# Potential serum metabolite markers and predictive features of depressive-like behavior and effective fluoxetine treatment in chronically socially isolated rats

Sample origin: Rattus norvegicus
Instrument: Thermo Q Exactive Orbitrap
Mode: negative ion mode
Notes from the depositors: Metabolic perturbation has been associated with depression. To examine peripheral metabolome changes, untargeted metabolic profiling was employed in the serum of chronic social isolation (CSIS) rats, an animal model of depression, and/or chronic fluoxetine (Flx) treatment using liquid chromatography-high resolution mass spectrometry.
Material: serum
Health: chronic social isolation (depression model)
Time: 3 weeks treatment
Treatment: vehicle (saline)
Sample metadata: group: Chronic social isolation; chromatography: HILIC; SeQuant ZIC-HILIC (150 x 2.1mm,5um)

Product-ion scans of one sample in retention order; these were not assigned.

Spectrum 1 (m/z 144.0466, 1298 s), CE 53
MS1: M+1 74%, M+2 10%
Main peaks (> 10 %) | 144.0464 / 139.5349 / 126.2876 / 86.3855 / 67.7757 / 65.0779 / 53.4022 / 51.1255

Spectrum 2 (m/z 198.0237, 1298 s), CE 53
Main peaks (> 10 %) | 198.0256 / 123.0684 / 91.9760 / 84.0885 / 50.9574

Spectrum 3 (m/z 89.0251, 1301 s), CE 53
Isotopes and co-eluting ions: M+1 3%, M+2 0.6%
Main peaks (> 10 %) | 89.0250
Other peaks (≤ 10 %) | 87.0092 / 71.0139

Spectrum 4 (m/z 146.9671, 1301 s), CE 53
Main peaks (> 10 %) | 61.9882
Other peaks (≤ 10 %) | 110.3659 / 89.0252 / 78.2589 / 53.4501 / 51.8034 / 51.0480

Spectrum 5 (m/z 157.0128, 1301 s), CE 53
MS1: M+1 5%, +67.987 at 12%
Main peaks (> 10 %) | 105.9879 / 89.0249 / 75.1572 / 68.6421 / 61.5282 / 57.9689

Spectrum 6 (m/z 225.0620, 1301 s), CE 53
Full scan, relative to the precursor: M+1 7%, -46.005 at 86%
Main peaks (> 10 %) | 193.9372 / 184.6419 / 158.5088 / 151.2600 / 143.7683 / 104.7180 / 95.0140 / 89.0251 / 83.4658 / 79.7883 / 65.8080 / 51.3157

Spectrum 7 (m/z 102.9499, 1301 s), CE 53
Main peaks (> 10 %) | 73.0294 / 59.0137 / 57.0343

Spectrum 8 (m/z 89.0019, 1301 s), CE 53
Main peaks (> 10 %) | 87.0094 / 71.0139

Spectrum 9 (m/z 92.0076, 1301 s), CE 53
Main peaks (> 10 %) | 62.9388 / 60.9105

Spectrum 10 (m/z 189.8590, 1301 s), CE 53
Main peaks (> 10 %) | 171.8097 / 117.7204 / 106.0403 / 98.2754 / 80.4290 / 63.7995 / 53.7456

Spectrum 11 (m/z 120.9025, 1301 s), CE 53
Main peaks (> 10 %) | 88.0602 / 82.8727 / 70.0243

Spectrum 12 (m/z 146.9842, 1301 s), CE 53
Main peaks (> 10 %) | 61.9883
Other peaks (≤ 10 %) | 131.5344 / 92.1728 / 89.0253 / 87.7851 / 81.6259 / 79.8643 / 63.6515 / 58.3720 / 57.6871 / 57.2584

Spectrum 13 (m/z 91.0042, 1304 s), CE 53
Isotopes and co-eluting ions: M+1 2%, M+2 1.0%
Main peaks (> 10 %) | 71.2884 / 63.4165 / 59.5834 / 59.4217 / 53.7073

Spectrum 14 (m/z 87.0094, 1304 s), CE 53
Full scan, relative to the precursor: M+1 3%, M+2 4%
Main peaks (> 10 %) | 87.0095 / 80.5504 / 63.4626

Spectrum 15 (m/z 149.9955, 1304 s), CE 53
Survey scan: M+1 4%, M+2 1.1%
Main peaks (> 10 %) | 106.2276 / 95.5975 / 74.4990 / 67.7781

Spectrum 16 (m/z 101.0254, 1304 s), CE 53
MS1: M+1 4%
Main peaks (> 10 %) | 91.7195 / 89.5183 / 75.9571 / 73.1147 / 71.3703 / 69.3882 / 68.5234 / 64.0954 / 55.9815 / 53.5732

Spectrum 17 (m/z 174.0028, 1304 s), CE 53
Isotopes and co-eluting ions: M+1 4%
Main peaks (> 10 %) | 61.9883
Other peaks (≤ 10 %) | 124.0611 / 96.7490 / 78.8523

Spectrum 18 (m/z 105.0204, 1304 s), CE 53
Main peaks (> 10 %) | 59.0134

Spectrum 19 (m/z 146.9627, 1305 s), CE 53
Main peaks (> 10 %) | 61.9882
Other peaks (≤ 10 %) | 107.5880 / 89.0251 / 87.9259 / 87.5781 / 76.1343 / 61.1171 / 52.6330

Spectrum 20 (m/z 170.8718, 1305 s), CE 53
Main peaks (> 10 %) | 128.8529 / 103.1435 / 58.2810

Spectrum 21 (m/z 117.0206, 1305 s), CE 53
Main peaks (> 10 %) | 107.7965 / 99.9268 / 75.6769 / 71.0501 / 68.6303 / 67.4272 / 67.2220 / 65.4267 / 57.8839

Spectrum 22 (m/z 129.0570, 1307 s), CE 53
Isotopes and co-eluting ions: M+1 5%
Main peaks (> 10 %) | 91.9764 / 87.0332 / 86.7354 / 84.9437

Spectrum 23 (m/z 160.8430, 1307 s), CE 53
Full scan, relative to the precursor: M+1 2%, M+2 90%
Main peaks (> 10 %) | 160.8436 / 137.1143 / 94.9650 / 59.0136

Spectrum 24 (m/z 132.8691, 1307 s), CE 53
Main peaks (> 10 %) | 132.8692
Other peaks (≤ 10 %) | 80.2476 / 74.0013 / 71.0804 / 61.3157

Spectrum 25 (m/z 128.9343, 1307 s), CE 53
Main peaks (> 10 %) | 84.9441 / 83.1097 / 64.7857 / 50.8328 / 50.1575

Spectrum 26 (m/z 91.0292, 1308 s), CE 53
Main peaks (> 10 %) | 91.0293 / 82.3633 / 53.3934 / 51.9153

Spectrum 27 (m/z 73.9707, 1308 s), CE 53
Main peaks (> 10 %) | 53.7776

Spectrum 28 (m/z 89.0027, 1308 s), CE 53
Main peaks (> 10 %) | 87.0095 / 71.0139

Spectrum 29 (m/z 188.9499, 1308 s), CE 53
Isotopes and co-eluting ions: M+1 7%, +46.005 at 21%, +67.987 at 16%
Main peaks (> 10 %) | 83.4418 / 80.0847 / 74.3213 / 58.2289

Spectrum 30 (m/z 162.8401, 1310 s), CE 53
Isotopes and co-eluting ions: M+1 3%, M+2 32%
Main peaks (> 10 %) | 162.8402 / 155.1452 / 144.0465 / 62.9284 / 53.9549

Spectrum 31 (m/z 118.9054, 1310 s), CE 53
Main peaks (> 10 %) | 112.7931 / 104.2328 / 102.7403 / 100.4462 / 74.6968 / 67.1070 / 54.3173 / 50.0550

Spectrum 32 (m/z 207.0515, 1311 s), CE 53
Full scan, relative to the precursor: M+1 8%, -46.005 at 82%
Main peaks (> 10 %) | 188.6683 / 155.7058 / 143.0029 / 114.5887 / 63.6707

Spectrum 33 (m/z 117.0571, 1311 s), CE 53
Main peaks (> 10 %) | 113.2145 / 99.9269 / 99.2972 / 82.6060 / 81.4756 / 75.1470 / 63.7599 / 61.6789 / 52.5043

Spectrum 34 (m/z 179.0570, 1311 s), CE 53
Main peaks (> 10 %) | 132.1752 / 126.0947 / 79.7324 / 69.8616 / 67.5433 / 65.6555 / 52.2176 / 51.6202 / 50.6274

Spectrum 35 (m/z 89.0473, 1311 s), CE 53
Main peaks (> 10 %) | 87.0094 / 71.0140

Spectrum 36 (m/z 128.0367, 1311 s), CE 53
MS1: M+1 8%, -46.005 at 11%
Main peaks (> 10 %) | 128.0363 / 108.8266 / 102.5924 / 101.3385 / 75.8164 / 75.4930 / 72.9315 / 67.6875 / 60.9950

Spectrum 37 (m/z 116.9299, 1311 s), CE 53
Main peaks (> 10 %) | 116.9303 / 99.9268 / 87.9565 / 73.0295 / 71.0504 / 69.9999

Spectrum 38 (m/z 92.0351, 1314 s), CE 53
Main peaks (> 10 %) | 92.0352
Other peaks (≤ 10 %) | 88.7724 / 64.1991 / 60.7778 / 53.6784 / 50.8023

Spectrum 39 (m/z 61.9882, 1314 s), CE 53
Main peaks (> 10 %) | 61.9883

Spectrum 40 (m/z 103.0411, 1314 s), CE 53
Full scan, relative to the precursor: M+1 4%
Main peaks (> 10 %) | 103.0409 / 73.0297 / 59.0137 / 57.0342

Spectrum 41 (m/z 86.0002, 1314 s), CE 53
Main peaks (> 10 %) | 86.0002 / 80.6056 / 60.2169

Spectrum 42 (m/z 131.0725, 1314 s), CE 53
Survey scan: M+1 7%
Main peaks (> 10 %) | 131.0726 / 91.9743 / 85.0665 / 60.0869

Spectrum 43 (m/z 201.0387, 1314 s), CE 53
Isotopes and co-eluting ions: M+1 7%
Main peaks (> 10 %) | 181.8171 / 89.0252 / 79.7275 / 53.8664

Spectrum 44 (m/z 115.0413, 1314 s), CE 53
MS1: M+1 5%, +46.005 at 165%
Main peaks (> 10 %) | 100.3014 / 100.2044 / 91.9759 / 71.4737

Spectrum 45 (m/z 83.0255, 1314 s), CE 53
Main peaks (> 10 %) | 83.0255 / 62.8235 / 54.5065

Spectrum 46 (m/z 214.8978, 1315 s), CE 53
Main peaks (> 10 %) | 200.7110 / 177.2056 / 175.1535 / 166.7462 / 162.4180 / 144.3129 / 126.4890 / 99.9869 / 84.8182 / 76.3152 / 73.3477 / 72.7283 / 52.6638 / 52.4898

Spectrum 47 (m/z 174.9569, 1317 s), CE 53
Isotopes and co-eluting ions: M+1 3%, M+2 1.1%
Main peaks (> 10 %) | 146.9624 / 118.9675 / 90.9718
Other peaks (≤ 10 %) | 131.8701 / 67.0545

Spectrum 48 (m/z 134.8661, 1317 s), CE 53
Main peaks (> 10 %) | 134.8668 / 107.0667 / 104.9441 / 94.7690 / 91.4372 / 75.2213 / 70.6086 / 67.4613 / 62.7688 / 58.4405

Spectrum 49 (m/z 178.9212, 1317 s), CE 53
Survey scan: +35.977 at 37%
Main peaks (> 10 %) | 164.9945 / 108.8670 / 93.0597 / 57.9755

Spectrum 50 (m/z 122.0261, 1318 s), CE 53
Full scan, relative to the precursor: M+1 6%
Main peaks (> 10 %) | 122.0264 / 95.1998 / 94.0306 / 61.9881

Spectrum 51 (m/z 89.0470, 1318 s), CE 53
Main peaks (> 10 %) | 87.0095 / 72.9934 / 71.0139

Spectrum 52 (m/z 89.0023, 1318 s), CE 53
Main peaks (> 10 %) | 87.0093 / 71.0140

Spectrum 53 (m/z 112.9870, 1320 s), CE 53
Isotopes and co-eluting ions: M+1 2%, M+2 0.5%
Main peaks (> 10 %) | 96.8630 / 89.9391 / 85.0301 / 68.9958

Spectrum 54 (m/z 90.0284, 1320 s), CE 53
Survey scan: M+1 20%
Main peaks (> 10 %) | 90.0285
Other peaks (≤ 10 %) | 87.4368 / 63.7026 / 57.1521 / 53.3265

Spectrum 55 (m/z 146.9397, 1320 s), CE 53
Main peaks (> 10 %) | 61.9883
Other peaks (≤ 10 %) | 124.6355 / 89.0252 / 87.9258 / 86.7007 / 78.7980 / 71.8128 / 51.5131

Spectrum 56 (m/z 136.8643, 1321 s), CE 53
Main peaks (> 10 %) | 136.8641 / 97.0646 / 93.0353 / 87.9631

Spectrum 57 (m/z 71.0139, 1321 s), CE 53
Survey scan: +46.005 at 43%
Main peaks (> 10 %) | 71.0139 / 61.9977

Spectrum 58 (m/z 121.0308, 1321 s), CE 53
Main peaks (> 10 %) | 121.0307 / 110.6957 / 98.7170 / 94.7745 / 74.0132 / 64.8838 / 61.4138 / 58.3390 / 57.3787 / 56.2186 / 52.6062

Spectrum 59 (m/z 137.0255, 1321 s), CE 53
Main peaks (> 10 %) | 137.0261 / 99.4731 / 93.0355 / 64.8340 / 61.5029 / 61.2088 / 50.1898
Other peaks (≤ 10 %) | 51.2816

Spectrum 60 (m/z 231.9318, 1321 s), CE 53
Main peaks (> 10 %) | 206.1377 / 121.6514 / 101.1116 / 99.9264 / 75.8194 / 75.1216 / 65.3474 / 60.7358 / 58.8604 / 56.7738 / 56.7356 / 55.3125

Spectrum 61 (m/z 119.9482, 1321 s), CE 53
Main peaks (> 10 %) | 83.3781 / 61.9882 / 60.4759 / 56.7468 / 53.9252 / 52.8356 / 52.2513

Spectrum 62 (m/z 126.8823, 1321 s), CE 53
Main peaks (> 10 %) | 84.6466 / 82.9466 / 76.8384 / 59.7655 / 56.8244 / 50.8738

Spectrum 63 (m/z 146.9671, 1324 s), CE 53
Main peaks (> 10 %) | 61.9882
Other peaks (≤ 10 %) | 121.8986 / 89.0250 / 87.9255 / 86.0679 / 66.0975 / 63.0804

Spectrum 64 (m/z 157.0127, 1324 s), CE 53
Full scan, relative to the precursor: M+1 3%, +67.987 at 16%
Main peaks (> 10 %) | 134.3703 / 131.3813 / 104.6954 / 99.1595 / 91.9749 / 89.0250 / 75.4427 / 51.8098 / 51.7134

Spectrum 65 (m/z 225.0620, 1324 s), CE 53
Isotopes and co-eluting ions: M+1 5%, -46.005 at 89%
Main peaks (> 10 %) | 112.9062 / 89.0252 / 86.6560 / 85.7028 / 71.3481 / 63.8214 / 63.1635 / 60.8450

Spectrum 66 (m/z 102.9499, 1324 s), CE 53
Main peaks (> 10 %) | 73.0296 / 59.0135 / 58.9782 / 57.0342

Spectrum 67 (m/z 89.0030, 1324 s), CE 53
Main peaks (> 10 %) | 87.0094 / 71.0140

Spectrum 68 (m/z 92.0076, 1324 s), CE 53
Main peaks (> 10 %) | 85.9992 / 53.5709

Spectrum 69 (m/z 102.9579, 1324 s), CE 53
Main peaks (> 10 %) | 73.0297 / 59.0138 / 57.0345 / 52.0369

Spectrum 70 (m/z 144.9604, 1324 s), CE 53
Main peaks (> 10 %) | 103.3184 / 102.4673 / 92.3213 / 81.7602 / 65.1686 / 50.9698

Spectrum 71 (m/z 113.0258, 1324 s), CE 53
Main peaks (> 10 %) | 75.3261 / 69.5460 / 68.9958 / 53.4422

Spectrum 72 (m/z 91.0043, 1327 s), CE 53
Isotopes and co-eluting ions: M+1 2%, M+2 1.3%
Main peaks (> 10 %) | 61.1400 / 59.1349 / 58.7845

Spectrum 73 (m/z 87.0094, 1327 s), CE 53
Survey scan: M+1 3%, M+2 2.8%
Main peaks (> 10 %) | 87.0093 / 66.7394 / 59.4305 / 54.0835 / 53.7728

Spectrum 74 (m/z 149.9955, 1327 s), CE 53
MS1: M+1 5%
Main peaks (> 10 %) | 102.4888 / 75.2061 / 59.7876 / 52.7760 / 52.0583

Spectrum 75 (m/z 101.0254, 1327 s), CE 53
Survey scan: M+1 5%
Main peaks (> 10 %) | 79.5148 / 57.1962

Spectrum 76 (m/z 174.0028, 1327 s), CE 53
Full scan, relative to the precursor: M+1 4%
Main peaks (> 10 %) | 61.9882
Other peaks (≤ 10 %) | 106.9876 / 106.0604 / 89.0249 / 59.0173

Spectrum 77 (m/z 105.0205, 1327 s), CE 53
Main peaks (> 10 %) | 100.6784 / 70.6530 / 68.4167 / 59.0133 / 54.7009 / 54.3892 / 50.0070

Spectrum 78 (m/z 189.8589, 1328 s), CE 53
Main peaks (> 10 %) | 97.2727 / 87.1209 / 81.4255 / 74.7313 / 63.4885 / 62.9917 / 58.8184 / 56.2328 / 50.7436

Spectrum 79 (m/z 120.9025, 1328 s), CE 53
Main peaks (> 10 %) | 109.2641 / 91.9759

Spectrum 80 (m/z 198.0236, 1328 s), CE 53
Main peaks (> 10 %) | 160.8335 / 160.6400 / 150.4686 / 149.3225 / 132.3951 / 107.6526 / 92.7854 / 88.0936 / 60.0383 / 53.8279 / 51.1520 / 50.5991

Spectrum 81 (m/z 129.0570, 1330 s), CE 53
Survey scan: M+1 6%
Main peaks (> 10 %) | 116.6854 / 84.9434 / 79.7764 / 60.6026 / 54.2888

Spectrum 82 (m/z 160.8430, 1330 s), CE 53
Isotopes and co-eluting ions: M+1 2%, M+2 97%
Main peaks (> 10 %) | 160.8432 / 114.8777 / 73.0298 / 65.0352 / 59.9718 / 59.0136

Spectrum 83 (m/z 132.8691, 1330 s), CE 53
Main peaks (> 10 %) | 132.8692 / 127.4514 / 125.2995 / 103.5187 / 90.6385 / 66.8154 / 60.5357 / 57.3374

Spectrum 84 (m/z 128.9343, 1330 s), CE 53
Main peaks (> 10 %) | 93.0041 / 86.9371 / 84.9437 / 71.0486

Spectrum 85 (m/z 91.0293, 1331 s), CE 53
Main peaks (> 10 %) | 91.0295 / 79.7999 / 57.3932 / 56.4383 / 55.4604

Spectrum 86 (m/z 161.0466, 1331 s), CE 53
Main peaks (> 10 %) | 150.8574 / 83.9965 / 73.0299 / 62.8853

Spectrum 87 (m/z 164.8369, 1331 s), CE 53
Main peaks (> 10 %) | 164.8370 / 114.3179 / 106.9736 / 88.6339 / 84.6602 / 71.4981 / 51.0045

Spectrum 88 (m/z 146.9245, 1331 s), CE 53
Main peaks (> 10 %) | 61.9882
Other peaks (≤ 10 %) | 91.9758 / 89.0251 / 60.9752

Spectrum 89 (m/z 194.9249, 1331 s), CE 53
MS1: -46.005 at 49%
Main peaks (> 10 %) | 78.8356 / 75.2103 / 67.8675 / 59.7929 / 55.0478 / 54.1158

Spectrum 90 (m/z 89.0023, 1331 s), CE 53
Main peaks (> 10 %) | 87.0094 / 71.0140

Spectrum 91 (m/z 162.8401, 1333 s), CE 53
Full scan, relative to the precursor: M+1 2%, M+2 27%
Main peaks (> 10 %) | 162.8402 / 135.9637 / 103.2370 / 77.8786 / 51.1138
